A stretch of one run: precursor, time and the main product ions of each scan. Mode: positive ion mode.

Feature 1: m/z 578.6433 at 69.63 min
strong (>30%): 560.6797 561.6588

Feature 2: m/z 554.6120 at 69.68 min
strong (>30%): 297.3344 554.6137
medium (5-30%): 296.3310 298.3377 535.6004 536.6042
weak (<5%): 300.3257 301.3291

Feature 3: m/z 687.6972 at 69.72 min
strong (>30%): 669.7289
medium (5-30%): 351.3109 365.3466 379.3760 393.3935 407.3785 421.4218 435.4129 449.4156 463.4681 477.5195 491.4879 505.4953 519.5078 533.5473 547.5219 561.6077 575.5750 589.5968 603.6110 617.6171 651.7382

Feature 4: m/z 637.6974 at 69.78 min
strong (>30%): 637.7009
medium (5-30%): 259.2047 591.6250
weak (<5%): 109.1012 114.0180 161.1951 300.3250 301.3292 324.3592 325.3661 352.3960 353.3933 357.3914 525.1735 531.0249 567.6290 581.2408 590.6605 618.6801 619.6249 619.7040 620.6747

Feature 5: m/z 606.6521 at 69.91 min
strong (>30%): 284.3268 340.4012
medium (5-30%): 356.4072 588.6943 589.6858
weak (<5%): 312.3373 326.3138

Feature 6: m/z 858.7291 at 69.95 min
strong (>30%): 184.0347
medium (5-30%): 717.7905 840.9736 841.8513
weak (<5%): 840.0643

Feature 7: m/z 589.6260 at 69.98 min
strong (>30%): 571.6725
medium (5-30%): 137.0889 151.0997 179.1843 193.1753 235.2382 295.3241 309.3705 323.3320 337.3535 351.3770 365.3663 379.3871 393.4284 407.4067 435.5323 463.5217 491.6711 519.6851 533.7476 572.7520
weak (<5%): 123.1234

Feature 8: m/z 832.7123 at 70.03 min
strong (>30%): 184.0477
medium (5-30%): 814.9556 815.8565
weak (<5%): 561.5424 706.5708

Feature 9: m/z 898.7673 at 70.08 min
strong (>30%): 184.0730
medium (5-30%): 600.5062 601.5104
weak (<5%): 95.0851 109.1006 124.9996 185.0770 551.5035

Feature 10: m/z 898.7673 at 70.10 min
strong (>30%): 465.3798 467.3917 551.5349 600.5692 722.6899 881.8412
medium (5-30%): 437.3785 439.3883 483.3905 495.4633 523.5213 549.5292 579.5519 599.5903 601.5492 627.4465 711.7324 721.6936 740.7657 756.5925 864.7771 881.0408

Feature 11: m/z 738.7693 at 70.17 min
strong (>30%): 673.8936 703.8685 720.8021 721.7980
medium (5-30%): 193.2488 378.4030 439.4535 467.4731 493.5891 596.6530 631.7559 633.8819 650.8123 655.8661 667.7695 671.9066 675.8902 680.8540 682.7620 685.8435 687.8835 702.8892

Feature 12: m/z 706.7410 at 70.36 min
strong (>30%): 184.0731 706.7491
medium (5-30%): 622.6888

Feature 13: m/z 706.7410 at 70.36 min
strong (>30%): 671.8137 689.8252
medium (5-30%): 632.8135 653.8021 688.8879
weak (<5%): 184.1122 622.8169

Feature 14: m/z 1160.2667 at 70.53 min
strong (>30%): 580.6931
weak (<5%): 581.8149

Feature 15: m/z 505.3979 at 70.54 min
strong (>30%): 487.5474
medium (5-30%): 109.1357 111.1234 123.1532 125.1287 137.1306 139.0637 151.1674 253.1484 281.2869 486.7181 488.5709
weak (<5%): 127.0781 153.1557 207.2491 259.2372 295.3592 375.1750 393.4716 447.5233

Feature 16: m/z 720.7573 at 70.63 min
strong (>30%): 184.0729
medium (5-30%): 464.4809
weak (<5%): 95.0850 97.1003 109.1008 123.1157

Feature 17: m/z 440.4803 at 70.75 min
strong (>30%): 300.3344 328.3831
medium (5-30%): 286.2914 356.4382 370.4032
weak (<5%): 282.3527 384.4028

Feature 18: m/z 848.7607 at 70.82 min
strong (>30%): 548.4934 549.5009 550.5065 551.4955 575.5624 576.5698 577.5249 831.7818
medium (5-30%): 547.5121 573.5232 574.5596 578.5142 579.6299 602.5520 603.5560 605.6204 813.7827 831.0581
weak (<5%): 521.5611 523.4502 601.5939 604.5331

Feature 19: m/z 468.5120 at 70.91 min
strong (>30%): 339.3941 340.4028 356.4313
medium (5-30%): 412.4731 424.5190

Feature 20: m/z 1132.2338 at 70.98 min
strong (>30%): 296.3310 552.6076 553.6108 580.6387 581.6419
medium (5-30%): 268.2997 297.3344 324.3623 325.3655 352.3939 534.5977 535.6002 554.6138 562.6282 563.6314 582.6450
weak (<5%): 300.3258

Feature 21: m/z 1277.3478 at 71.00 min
strong (>30%): 281.0116 355.0135 356.0361 429.0186 430.0278 503.0576 504.0762
medium (5-30%): 267.0772 282.0161 299.0092 324.9519 341.0266 342.0180 359.0020 415.0570 577.1691 578.1702 652.5435 669.6893 697.6577 1259.2590 1260.3057

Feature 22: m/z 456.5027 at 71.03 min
strong (>30%): 301.3287 302.3321
medium (5-30%): 300.3254

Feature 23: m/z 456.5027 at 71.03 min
strong (>30%): 301.3582 302.3054

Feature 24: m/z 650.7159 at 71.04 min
strong (>30%): 633.5910 650.7106
medium (5-30%): 310.3549 370.3879
weak (<5%): 300.3215 323.3586 356.3833

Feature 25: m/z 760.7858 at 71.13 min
strong (>30%): 184.0494 742.8995 743.8536
medium (5-30%): 704.8776 724.8373 725.8498 741.9986
weak (<5%): 619.6560 728.8574

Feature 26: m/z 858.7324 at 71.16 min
strong (>30%): 184.0456
medium (5-30%): 839.9817 840.9846 841.9564
weak (<5%): 601.6449 620.5415 717.8260 823.0728

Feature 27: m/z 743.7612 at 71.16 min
strong (>30%): 95.0850 109.1008 113.0593 123.1165 137.1322 151.1477 743.7700
medium (5-30%): 97.1006 111.1164 121.1008 123.0801 125.1320 127.0750 137.0957 149.1319 151.1111 155.1063 165.1636 169.1219 179.1424 179.1791 725.7538

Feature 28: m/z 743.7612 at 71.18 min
strong (>30%): 725.7978
medium (5-30%): 281.2627 295.2269 309.2718 323.2452 337.3717 351.3485 365.3851 393.3676 407.4559 421.3578 435.5157 449.4129 463.4747 491.5131 519.5399 533.5463 603.7556 685.8313 687.7848 697.8181 707.8356

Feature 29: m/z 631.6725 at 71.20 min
strong (>30%): 613.6540
medium (5-30%): 151.0915 165.1694 193.0927 323.3345 365.3061 379.3553 390.4359 391.4081 393.4708 407.4707 421.4091 435.4926 463.5558 477.5150 491.5590 505.5675 519.5326 547.5825 561.6049 604.7816 614.6024

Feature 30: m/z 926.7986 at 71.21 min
strong (>30%): 467.4093 579.5475 739.6390 909.8217
medium (5-30%): 439.3726 465.3801 483.3600 495.4122 511.4053 551.5328 576.5617 577.5695 578.6073 607.5782 626.5829 627.5561 653.5671 654.5963 655.5909 768.7142 908.1063 908.9517

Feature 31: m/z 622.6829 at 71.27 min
strong (>30%): 300.3312 356.3925 605.6531
medium (5-30%): 267.2431 282.3197 298.3123 323.3459 338.3993 354.3469 384.4746 426.5086 534.6580 577.7136 604.6866
weak (<5%): 310.3811 357.3156 578.8029 590.6374 592.7048

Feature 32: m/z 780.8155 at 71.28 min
strong (>30%): 392.2736 715.7872 745.6863 762.7487 763.8495
medium (5-30%): 389.3693 390.2674 420.3998 509.4034 537.4889 639.6483 655.8142 673.7036 692.7731 697.7797 709.9219 711.8518 713.8032 717.9266 724.7964 727.7980 729.8868

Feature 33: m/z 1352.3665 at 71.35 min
strong (>30%): 340.9793 355.0368 356.1211 429.0389 430.1190 431.0650 503.1000
medium (5-30%): 281.0388 282.0450 283.0363 295.1052 324.9179 326.9557 341.9934 343.0810 357.0173 359.0362 369.0230 504.0951 505.1560 1334.2095 1335.2740

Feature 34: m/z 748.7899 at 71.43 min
strong (>30%): 713.8079
medium (5-30%): 695.8021 730.7937 731.8334
weak (<5%): 674.8802

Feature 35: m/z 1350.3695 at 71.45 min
strong (>30%): 341.1382 355.1533 429.0844 503.0798
medium (5-30%): 281.1221 325.0761 327.0641 359.0235 369.2019 415.1986 577.0582 740.7050 1316.0707 1332.3195 1333.2568 1350.3682
weak (<5%): 371.3015 429.9574 697.7953 741.9122 767.7685 1317.4944

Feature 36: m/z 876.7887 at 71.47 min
strong (>30%): 576.5562 577.5236 578.5499 579.5272 602.5848 603.5645 604.5763 605.5545 859.8199
medium (5-30%): 548.4788 549.5375 575.6077 601.5714 841.8316 859.0085

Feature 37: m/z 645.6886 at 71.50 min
strong (>30%): 627.7301
medium (5-30%): 165.1654 323.2486 337.3795 351.4013 365.3865 379.4224 393.3529 407.4760 421.3972 435.4365 449.4869 463.5062 477.5258 491.5166 505.5280 519.5367 533.5725 547.7101 561.6702 575.6879 589.6968

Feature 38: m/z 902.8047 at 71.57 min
strong (>30%): 602.6584 603.6033 604.5760 605.5526 885.8797
medium (5-30%): 601.6916 867.8629 884.9512

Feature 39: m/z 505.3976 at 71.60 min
strong (>30%): 487.4805
medium (5-30%): 137.1473 151.1852 268.2713 282.1755 296.2422 363.3891 378.7925 393.3217 447.5052 449.5142 488.5790
weak (<5%): 97.1011 225.1604 277.3358 281.2223 283.0092 301.1630 337.3865 413.4667 445.4088 451.6712

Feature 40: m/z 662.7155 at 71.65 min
strong (>30%): 284.3146 340.3816
medium (5-30%): 644.7566 645.7785
weak (<5%): 312.3434 341.0252

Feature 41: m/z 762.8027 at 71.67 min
strong (>30%): 727.7981 745.0120 745.8106
medium (5-30%): 184.0651 325.2880 577.5612 744.2479
weak (<5%): 255.2710 269.2865 283.3351 297.2486 311.3541 339.3569 353.3553 367.3476 409.4540 423.5067 437.3629 465.3470 479.4871 493.5880 591.5479

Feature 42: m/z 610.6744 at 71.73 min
strong (>30%): 592.3230
medium (5-30%): 296.8629 298.2951 353.0037 354.0708 591.6121

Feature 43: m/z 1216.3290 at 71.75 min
strong (>30%): 608.6507
medium (5-30%): 609.7482 610.5158 689.7460
weak (<5%): 809.9797

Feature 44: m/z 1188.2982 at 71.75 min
strong (>30%): 580.6376 608.6694
medium (5-30%): 95.0521 228.9091 243.8107 296.3314 352.3951 471.1234 542.1207 590.6737 694.9917 1017.5281

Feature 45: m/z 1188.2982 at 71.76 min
strong (>30%): 580.7960 581.6026 608.8066 609.5601
medium (5-30%): 610.5416
weak (<5%): 582.5405

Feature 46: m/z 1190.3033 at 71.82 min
strong (>30%): 580.6384 581.6417 582.6445 608.6694 609.6722 610.6755
medium (5-30%): 296.3307 297.3341 324.3620 325.3652 352.3935 353.3968 563.6309 583.6472 591.6620 592.6657 611.6790
weak (<5%): 268.2993 298.3373 354.3996 562.6275 564.6354

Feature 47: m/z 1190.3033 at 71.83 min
strong (>30%): 580.8137 581.7108 582.6404 608.8513 609.7304 610.6302

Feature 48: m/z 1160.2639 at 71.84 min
strong (>30%): 552.6063 608.6687
medium (5-30%): 296.3303 580.6375

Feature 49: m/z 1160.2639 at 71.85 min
strong (>30%): 552.7064 608.7557
medium (5-30%): 580.7542

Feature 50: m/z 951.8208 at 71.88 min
strong (>30%): 603.6557 653.6312 935.8973
medium (5-30%): 605.6761 606.6631 607.6562 917.9626
weak (<5%): 627.6960 629.6722 631.6928 655.6688

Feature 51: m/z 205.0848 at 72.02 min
strong (>30%): 116.9997 135.1173 138.1082 149.1310 183.1034

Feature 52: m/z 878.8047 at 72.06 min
strong (>30%): 578.6544 579.5499 604.6737 605.6328
medium (5-30%): 550.5797 577.7410 603.6759 607.7062 861.9147
weak (<5%): 551.5786 606.6248 633.6772 861.1041

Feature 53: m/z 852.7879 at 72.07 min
strong (>30%): 552.6056 553.5287 578.6213 579.5140
medium (5-30%): 550.7120 551.6393 577.6801 606.6013 607.6030 835.8527
weak (<5%): 524.5356 525.5388 580.4144

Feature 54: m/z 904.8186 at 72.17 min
strong (>30%): 603.7930 604.7109 605.6218 887.9509
medium (5-30%): 633.7029
weak (<5%): 576.6008 577.6308 631.6859 632.7251 887.0313

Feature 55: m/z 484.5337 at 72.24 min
strong (>30%): 329.3596 330.3629 357.3911 358.3942
medium (5-30%): 328.3559 339.3807 340.3842 356.3881

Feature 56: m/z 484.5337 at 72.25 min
strong (>30%): 329.4060 330.3813 358.4098
medium (5-30%): 357.4436

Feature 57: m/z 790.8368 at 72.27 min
strong (>30%): 755.8783
medium (5-30%): 605.6219 737.8983 773.0334 773.9215

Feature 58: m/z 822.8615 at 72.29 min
strong (>30%): 523.4733 549.5577 551.4928 577.5920 757.8895 769.8834 804.8564
medium (5-30%): 521.5448 535.6482 537.6019 563.5983 650.8950 715.7983 731.8696 734.9381 739.9042 748.7563 751.9169 760.0057 773.9083 787.8543 805.8663

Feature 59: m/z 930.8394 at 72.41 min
strong (>30%): 630.6707 631.6400 913.9188
medium (5-30%): 577.5950 578.5861 579.5888 601.5790 602.6093 603.6127 604.6429 605.6339 606.6478 607.6440 628.6660 629.6809 632.6498 633.6469 656.6736 657.6526 895.9054 913.1804
weak (<5%): 627.6196

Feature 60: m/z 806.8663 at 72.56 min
strong (>30%): 771.9240 789.9391
medium (5-30%): 731.9316 753.9537 789.0073
weak (<5%): 608.8343 731.0513 788.0259

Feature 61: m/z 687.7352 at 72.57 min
strong (>30%): 669.7618
medium (5-30%): 165.1551 365.4152 379.4143 393.4371 407.4214 421.4608 435.5293 449.4675 463.4495 491.5323 505.4939 519.5795 533.5598 547.5933 561.5561 575.7395 589.7364 603.6581 617.6648 631.6642 660.8447

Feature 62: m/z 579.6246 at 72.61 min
strong (>30%): 562.7173

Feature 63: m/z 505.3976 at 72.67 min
strong (>30%): 487.5613
medium (5-30%): 111.1205 125.1671 135.0995 221.1481 281.2179 296.2878 299.2957 324.3606 333.3780 343.3021 365.4508 393.4259 403.3122 417.4715 445.5255 447.3863 449.4117 477.7090 488.3907
weak (<5%): 127.0899 231.0169

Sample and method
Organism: Homo sapiens
MS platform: LTQ Orbitrap Velos
Extract: MPLEx chloroform phase (lipids)
Treatment: icMERS-CoV infection
Method: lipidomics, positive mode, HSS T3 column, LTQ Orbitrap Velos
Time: 0 h
Material: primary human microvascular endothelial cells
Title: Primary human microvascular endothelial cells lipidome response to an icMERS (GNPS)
